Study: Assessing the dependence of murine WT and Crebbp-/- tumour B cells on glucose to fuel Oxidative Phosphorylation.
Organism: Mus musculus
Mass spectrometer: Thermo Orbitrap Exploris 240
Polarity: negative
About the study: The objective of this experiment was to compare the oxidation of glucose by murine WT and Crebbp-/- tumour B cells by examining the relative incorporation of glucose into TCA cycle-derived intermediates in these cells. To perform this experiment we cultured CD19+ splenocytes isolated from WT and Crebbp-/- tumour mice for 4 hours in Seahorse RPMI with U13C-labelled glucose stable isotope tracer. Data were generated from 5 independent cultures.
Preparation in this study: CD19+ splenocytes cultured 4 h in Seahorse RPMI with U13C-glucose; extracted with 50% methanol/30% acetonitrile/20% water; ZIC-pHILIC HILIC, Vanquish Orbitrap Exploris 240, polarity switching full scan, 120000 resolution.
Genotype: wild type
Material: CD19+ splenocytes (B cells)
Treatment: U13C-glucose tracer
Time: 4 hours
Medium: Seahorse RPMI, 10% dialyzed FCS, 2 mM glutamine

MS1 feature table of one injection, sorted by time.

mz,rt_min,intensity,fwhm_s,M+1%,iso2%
164.035,11.98,4.0e4,178,-,-
80.965,12.00,6.8e5,8,-,-
580.258,12.00,6.6e4,291,-,-
273.883,12.02,1.6e5,5,-,-
350.860,12.02,1.3e5,4,-,-
196.903,12.02,1.1e5,5,-,-
196.910,12.02,7.4e4,6,-,-
114.934,12.05,1.0e5,5,-,-
118.918,12.05,6.1e4,7,-,-
292.867,12.08,4.2e4,197,-,-
90.971,12.10,5.5e5,19,-,-
235.954,12.10,8.2e4,125,-,-
165.058,12.11,7.7e4,11,-,-
80.965,12.13,6.5e5,6,-,-
114.934,12.16,9.5e4,6,-,-
81.046,12.20,5.9e5,10,-,-
145.098,12.20,3.8e4,12,-,-
232.925,12.23,2.0e5,164,-,-
80.965,12.24,6.4e5,8,-,-
208.935,12.24,4.7e4,86,-,-
233.924,12.24,3.8e4,125,-,-
116.929,12.26,5.2e5,8,-,-
112.937,12.26,3.3e4,14,-,-
377.142,12.28,3.9e4,234,-,-
226.108,12.29,3.4e4,291,-,-
170.997,12.31,5.0e5,75,-,-
250.037,12.31,5.4e4,234,-,-
90.971,12.32,5.7e5,15,-,-
196.976,12.32,3.5e4,10,-,-
81.046,12.34,5.6e5,10,-,-
272.883,12.36,6.3e5,4,-,-
117.929,12.36,2.5e5,4,-,-
273.883,12.36,1.4e5,4,-,-
350.860,12.36,1.0e5,4,-,-
196.903,12.36,9.9e4,4,-,-
114.934,12.36,9.0e4,4,-,-
196.910,12.36,5.8e4,4,-,-
162.960,12.37,6.8e4,55,-,-
226.895,12.37,6.3e4,202,-,-
80.965,12.45,6.4e5,10,-,-
165.058,12.45,7.5e4,32,-,-
192.911,12.47,3.4e5,4,-,-
117.929,12.47,3.1e5,4,-,-
273.883,12.47,1.6e5,4,-,-
196.903,12.47,1.5e5,4,-,-
114.934,12.47,1.3e5,4,-,-
350.860,12.47,9.3e4,5,-,-
196.904,12.47,9.1e4,4,-,-
118.927,12.47,7.6e4,6,-,-
118.918,12.47,7.2e4,4,-,-
94.980,12.47,5.8e4,8,-,-
81.046,12.52,5.5e5,16,-,-
239.140,12.54,2.0e5,319,-,-
90.971,12.55,5.8e5,13,-,-
131.083,12.57,9.2e4,13,-,-
293.063,12.57,7.0e4,13,-,-
315.045,12.57,3.5e4,13,-,-
229.062,12.58,8.4e4,12,-,-
271.081,12.58,5.6e4,11,-,-
362.148,12.58,3.5e4,12,-,-
154.947,12.60,2.7e5,172,-,-
195.086,12.60,1.4e5,12,-,-
295.034,12.60,5.3e4,11,-,-
178.060,12.60,4.8e4,11,-,-
174.955,12.62,1.0e5,158,-,-
384.192,12.62,5.8e4,13,-,-
235.079,12.62,5.5e4,13,-,-
331.010,12.62,3.4e4,12,-,-
173.958,12.65,1.5e5,159,-,-
80.965,12.71,6.3e5,7,-,-
192.911,12.71,3.2e5,4,-,-
117.929,12.71,2.8e5,4,-,-
273.883,12.71,1.7e5,4,-,-
114.934,12.71,1.4e5,4,-,-
196.903,12.71,1.2e5,4,-,-
350.860,12.71,1.0e5,5,-,-
118.927,12.71,6.4e4,4,-,-
274.880,12.71,5.6e4,5,-,-
90.971,12.78,6.1e5,8,-,-
81.046,12.78,5.3e5,9,-,-
155.947,12.78,3.7e4,102,-,-
240.143,12.84,3.7e4,228,-,-
80.965,12.86,6.3e5,10,-,-
162.960,12.88,7.0e4,13,-,-
266.038,12.88,6.3e4,203,-,-
90.971,12.94,6.1e5,11,-,-
192.911,12.94,3.4e5,4,-,-
114.934,12.94,1.9e5,4,-,-
273.883,12.94,1.6e5,4,-,-
118.918,12.94,1.3e5,5,-,-
196.903,12.94,1.2e5,4,-,-
118.927,12.94,1.0e5,6,-,-
350.860,12.94,9.3e4,4,-,-
196.904,12.94,8.5e4,5,-,-
90.971,13.04,6.2e5,6,-,-
305.994,13.05,8.5e4,217,-,-
80.965,13.09,6.2e5,9,-,-
273.883,13.12,7.3e4,4,-,-
350.860,13.12,6.7e4,4,-,-
90.971,13.15,6.6e5,11,-,-
80.965,13.20,6.0e5,7,-,-
162.960,13.23,6.9e4,22,-,-
80.965,13.27,6.3e5,10,-,-
117.929,13.27,4.6e5,4,-,-
192.911,13.27,3.4e5,4,-,-
114.934,13.27,2.0e5,4,-,-
118.918,13.27,1.6e5,4,-,-
273.883,13.27,1.6e5,4,-,-
196.903,13.27,1.3e5,4,-,-
118.927,13.27,1.2e5,8,-,-
196.904,13.27,9.7e4,7,-,-
350.860,13.27,7.0e4,6,-,-
206.047,13.30,1.5e5,259,-,-
81.046,13.35,5.0e5,9,-,-
408.891,13.38,4.5e4,166,-,-
162.960,13.41,7.0e4,13,-,-
234.926,13.41,3.4e4,171,-,-
80.965,13.43,6.3e5,8,-,-
90.971,13.49,6.2e5,8,-,-
312.904,13.49,4.2e4,167,-,-
240.022,13.51,7.6e4,217,-,-
162.960,13.51,6.8e4,8,-,-
272.883,13.52,6.4e5,6,-,-
192.911,13.52,2.8e5,5,-,-
117.929,13.52,2.5e5,6,-,-
273.883,13.52,1.4e5,5,-,-
114.934,13.52,1.2e5,6,-,-
196.903,13.52,1.1e5,6,-,-
274.880,13.52,3.8e4,9,-,-
118.918,13.54,4.9e4,7,-,-
90.971,13.57,6.3e5,6,-,-
80.965,13.64,6.4e5,4,-,-
90.971,13.65,6.1e5,4,-,-
81.046,13.67,5.0e5,14,-,-
172.917,13.67,3.4e4,209,-,-
162.960,13.69,7.5e4,16,-,-
94.993,13.70,3.0e5,78,-,-
272.883,13.80,4.4e5,7,-,-
192.911,13.80,2.1e5,7,-,-
114.934,13.80,2.1e5,4,-,-
118.918,13.80,1.5e5,4,-,-
118.927,13.80,1.2e5,6,-,-
196.903,13.80,9.6e4,8,-,-
273.883,13.80,9.3e4,7,-,-
196.910,13.80,7.0e4,8,-,-
288.895,13.83,4.2e4,115,-,-
406.902,13.85,1.5e5,86,-,-
348.861,13.86,3.4e4,107,-,-
73.030,13.89,3.8e5,57,-,-
190.919,13.91,5.2e4,157,-,-
90.971,13.93,6.8e5,26,-,-
272.883,13.93,5.1e5,4,-,-
117.929,13.93,2.6e5,4,-,-
192.911,13.93,2.0e5,4,-,-
273.883,13.93,1.1e5,4,-,-
114.934,13.93,1.0e5,4,-,-
196.903,13.93,8.7e4,5,-,-
350.860,13.93,6.7e4,5,-,-
196.910,13.93,5.8e4,8,-,-
81.046,13.94,4.7e5,15,-,-
80.965,13.96,6.3e5,6,-,-
228.928,13.96,4.0e4,101,-,-
165.058,13.98,6.9e4,27,-,-
164.939,14.01,9.2e4,172,-,-
352.896,14.01,3.3e4,154,-,-
250.948,14.02,2.1e5,119,-,-
328.925,14.02,1.8e5,116,-,-
96.970,14.04,6.4e5,7,-,-
168.961,14.04,6.1e4,111,-,-
81.046,14.07,4.6e5,7,-,-
256.891,14.07,9.0e4,151,-,-
172.970,14.11,1.3e5,126,-,-
162.960,14.12,8.8e4,16,-,-
80.965,14.14,6.2e5,6,-,-
165.058,14.14,6.1e4,9,-,-
74.994,14.15,4.1e4,210,-,-
154.960,14.17,6.3e4,91,-,-
388.854,14.19,3.6e4,95,-,-
96.970,14.22,6.4e5,8,-,-
81.046,14.22,4.5e5,8,-,-
272.883,14.22,2.7e5,4,-,-
273.883,14.22,6.7e4,9,-,-
90.971,14.30,6.6e5,16,-,-
80.965,14.32,6.6e5,11,-,-
314.886,14.35,8.6e4,106,-,-
238.889,14.35,4.3e4,129,-,-
332.896,14.35,4.2e4,68,-,-
195.906,14.38,5.8e5,4,-,-
272.883,14.38,3.2e5,4,-,-
192.911,14.38,2.0e5,4,-,-
117.929,14.38,1.8e5,4,-,-
196.903,14.38,8.3e4,4,-,-
114.934,14.38,7.1e4,4,-,-
273.883,14.38,5.8e4,4,-,-
118.918,14.38,5.4e4,5,-,-
118.927,14.40,3.8e4,9,-,-
81.046,14.41,4.5e5,13,-,-
354.878,14.41,5.3e4,73,-,-
90.971,14.43,6.1e5,6,-,-
117.929,14.45,1.4e5,4,-,-
114.934,14.45,6.5e4,4,-,-
94.993,14.46,3.8e5,44,-,-
322.862,14.48,3.8e4,73,-,-
73.030,14.49,3.6e5,13,-,-
162.960,14.49,1.4e5,22,-,-
371.966,14.49,4.1e4,127,-,-
296.883,14.51,5.1e4,94,-,-
94.993,14.56,3.7e5,7,-,-
162.960,14.58,2.0e5,5,-,-
254.919,14.58,1.2e5,114,-,-
90.971,14.63,5.4e5,5,-,-
208.954,14.63,3.5e4,55,-,-
94.993,14.64,3.7e5,27,-,-
156.943,14.64,2.6e5,221,-,-
162.960,14.66,3.3e5,5,-,-
294.912,14.67,6.2e4,29,-,-
194.952,14.69,1.1e5,77,-,-
290.029,14.71,6.8e4,31,-,-
362.855,14.71,3.8e4,26,-,-
272.883,14.72,1.3e5,4,-,-
280.873,14.72,6.8e4,67,-,-
235.904,14.72,5.3e4,23,-,-
411.958,14.72,4.6e4,28,-,-
80.965,14.74,6.4e5,13,-,-
222.915,14.74,3.5e5,66,-,-
344.853,14.74,3.6e4,27,-,-
376.860,14.75,4.3e4,26,-,-
278.881,14.75,3.6e4,39,-,-
312.011,14.77,1.5e5,24,-,-
196.936,14.77,1.1e5,53,-,-
234.945,14.77,6.9e4,24,-,-
204.913,14.77,6.1e4,28,-,-
316.894,14.77,4.6e4,15,-,-
180.958,14.77,4.5e4,44,-,-
178.934,14.77,4.1e4,19,-,-
255.901,14.80,7.4e4,16,-,-
246.930,14.80,4.6e4,24,-,-
262.907,14.82,3.3e5,25,-,-
244.906,14.82,9.8e4,18,-,-
272.019,14.82,7.5e4,40,-,-
346.845,14.82,6.7e4,20,-,-
328.879,14.83,3.1e5,19,-,-
224.916,14.83,1.5e5,24,-,-
368.872,14.83,6.5e4,13,-,-
308.883,14.83,6.3e4,11,-,-
300.917,14.83,5.6e4,15,-,-
288.887,14.85,1.2e5,13,-,-
328.885,14.85,3.9e4,8,-,-
394.851,14.87,2.3e5,12,-,-
264.908,14.87,1.3e5,19,-,-
377.983,14.87,1.1e5,19,-,-
310.878,14.87,1.0e5,18,-,-
330.880,14.87,6.9e4,12,-,-
341.869,14.87,6.3e4,9,-,-
320.874,14.87,5.6e4,10,-,-
483.947,14.87,5.5e4,10,-,-
361.865,14.87,5.0e4,10,-,-
393.852,14.87,4.8e4,9,-,-
414.846,14.87,4.4e4,5,-,-
238.913,14.87,4.2e4,7,-,-
352.863,14.87,4.1e4,7,-,-
240.950,14.87,3.4e4,13,-,-
361.871,14.87,3.4e4,8,-,-
355.878,14.87,3.4e4,7,-,-
434.843,14.88,1.8e5,10,-,-
370.873,14.88,1.3e5,10,-,-
416.842,14.88,9.3e4,10,-,-
350.870,14.88,8.2e4,11,-,-
606.779,14.88,6.8e4,8,-,-
417.975,14.88,6.8e4,17,-,-
304.901,14.88,6.7e4,12,-,-
532.803,14.88,5.3e4,5,-,-
426.838,14.88,4.2e4,9,-,-
447.833,14.88,4.0e4,7,-,-
371.870,14.88,3.7e4,4,-,-
291.895,14.90,3.0e5,8,-,-
311.891,14.90,2.5e5,8,-,-
500.815,14.90,1.8e5,8,-,-
436.844,14.90,1.1e5,9,-,-
372.893,14.90,1.0e5,9,-,-
438.865,14.90,7.3e4,6,-,-
456.835,14.90,6.2e4,6,-,-
356.885,14.90,5.6e4,7,-,-
712.744,14.90,5.1e4,6,-,-
446.834,14.90,4.8e4,5,-,-
372.860,14.90,3.8e4,6,-,-
573.793,14.90,3.5e4,7,-,-
364.873,14.91,3.7e5,7,-,-
344.877,14.91,3.4e5,7,-,-
417.855,14.91,3.1e5,7,-,-
397.859,14.91,2.9e5,8,-,-
450.841,14.91,2.7e5,7,-,-
396.861,14.91,1.3e5,7,-,-
376.865,14.91,1.2e5,6,-,-
120.972,14.91,9.7e4,20,-,-
408.855,14.91,8.8e4,7,-,-
258.909,14.91,8.8e4,10,-,-
670.755,14.91,7.5e4,7,-,-
479.820,14.91,6.6e4,5,-,-
458.827,14.91,6.4e4,9,-,-
522.806,14.91,6.2e4,8,-,-
412.886,14.91,5.1e4,6,-,-
495.834,14.91,5.0e4,8,-,-
818.710,14.91,4.5e4,5,-,-
589.911,14.91,4.4e4,9,-,-
540.808,14.91,4.4e4,6,-,-
611.956,14.91,4.3e4,8,-,-
467.829,14.91,4.3e4,7,-,-
659.763,14.91,4.3e4,5,-,-
451.343,14.91,4.1e4,5,-,-
556.806,14.93,2.1e5,8,-,-
523.820,14.93,2.1e5,6,-,-
609.788,14.93,2.0e5,7,-,-
768.735,14.93,1.2e5,6,-,-
505.834,14.93,1.1e5,6,-,-
449.843,14.93,1.0e5,6,-,-
588.794,14.93,8.5e4,11,-,-
419.866,14.93,8.2e4,7,-,-
373.885,14.93,8.0e4,12,-,-
482.830,14.93,7.7e4,8,-,-
384.876,14.93,7.6e4,7,-,-
323.883,14.93,7.6e4,8,-,-
538.821,14.93,7.4e4,6,-,-
355.873,14.93,7.3e4,10,-,-
452.852,14.93,6.8e4,8,-,-
564.791,14.93,6.7e4,7,-,-
485.838,14.93,6.3e4,5,-,-
333.899,14.93,6.0e4,6,-,-
366.884,14.93,5.9e4,6,-,-
375.869,14.93,5.5e4,7,-,-
83.014,14.93,4.8e4,202,-,-
840.698,14.93,4.6e4,6,-,-
331.894,14.93,4.5e4,10,-,-
591.803,14.93,4.5e4,10,-,-
409.867,14.93,4.4e4,7,-,-
651.779,14.93,4.2e4,8,-,-
638.768,14.93,3.8e4,6,-,-
557.307,14.93,3.8e4,5,-,-
503.824,14.95,2.3e5,7,-,-
470.837,14.95,1.5e5,6,-,-
576.802,14.95,1.4e5,6,35,-
715.753,14.95,1.2e5,8,69,-
682.766,14.95,9.8e4,8,-,-
555.807,14.95,9.3e4,7,-,-
641.776,14.95,8.4e4,7,-,-
611.799,14.95,8.1e4,6,-,-
567.801,14.95,7.3e4,4,-,-
386.881,14.95,7.1e4,6,-,-
644.785,14.95,6.1e4,9,-,-
439.863,14.95,6.1e4,11,-,-
874.699,14.95,5.0e4,5,-,-
303.903,14.95,4.5e4,9,-,-
195.906,14.96,1.9e5,4,-,-
662.771,14.96,1.6e5,9,-,-
629.784,14.96,1.5e5,7,55,-
399.870,14.96,9.1e4,9,-,-
735.747,14.96,8.9e4,6,-,-
821.717,14.96,8.8e4,13,-,-
822.721,14.96,8.3e4,7,-,-
694.762,14.96,8.1e4,11,-,-
841.714,14.96,7.2e4,6,-,-
116.072,14.96,6.7e4,147,-,-
747.740,14.96,6.5e4,9,-,-
752.077,14.96,6.1e4,6,-,-
836.052,14.96,4.9e4,5,-,-
810.728,14.96,4.8e4,6,-,-
418.857,14.96,4.7e4,6,-,-
726.748,14.96,4.6e4,5,-,-
673.765,14.96,4.5e4,5,-,-
667.438,14.96,4.3e4,7,-,-
853.705,14.96,3.9e4,5,-,-
674.779,14.96,3.3e4,5,-,-
71.014,14.98,9.4e4,10,-,-
858.041,14.98,7.0e4,7,-,-
730.087,14.98,6.9e4,6,-,-
558.817,14.98,6.6e4,7,-,-
765.410,14.98,6.4e4,6,-,-
134.986,14.98,5.6e4,39,-,-
751.412,14.98,5.0e4,5,-,-
664.781,14.98,4.8e4,5,-,-
786.733,14.98,3.7e4,6,-,-
81.046,14.99,5.5e5,208,-,-
788.732,14.99,8.6e4,7,-,-
787.399,14.99,6.4e4,6,-,-
808.724,14.99,5.6e4,7,-,-
777.750,14.99,3.8e4,6,-,-
96.988,15.01,5.1e5,4,-,-
89.024,15.01,4.9e5,208,-,-
228.923,15.01,9.4e4,6,-,-
668.785,15.01,8.0e4,6,-,-
87.020,15.01,4.9e4,499,-,-
872.713,15.01,3.6e4,6,-,-
74.025,15.02,1.7e5,251,-,-
808.755,15.02,5.2e4,6,-,-
814.236,15.02,4.8e4,7,-,-
860.381,15.04,1.9e5,7,-,-
897.703,15.05,2.2e5,13,-,-
200.957,15.05,1.5e5,24,-,-
845.222,15.05,1.3e5,18,109,-
294.892,15.05,1.1e5,4,-,-
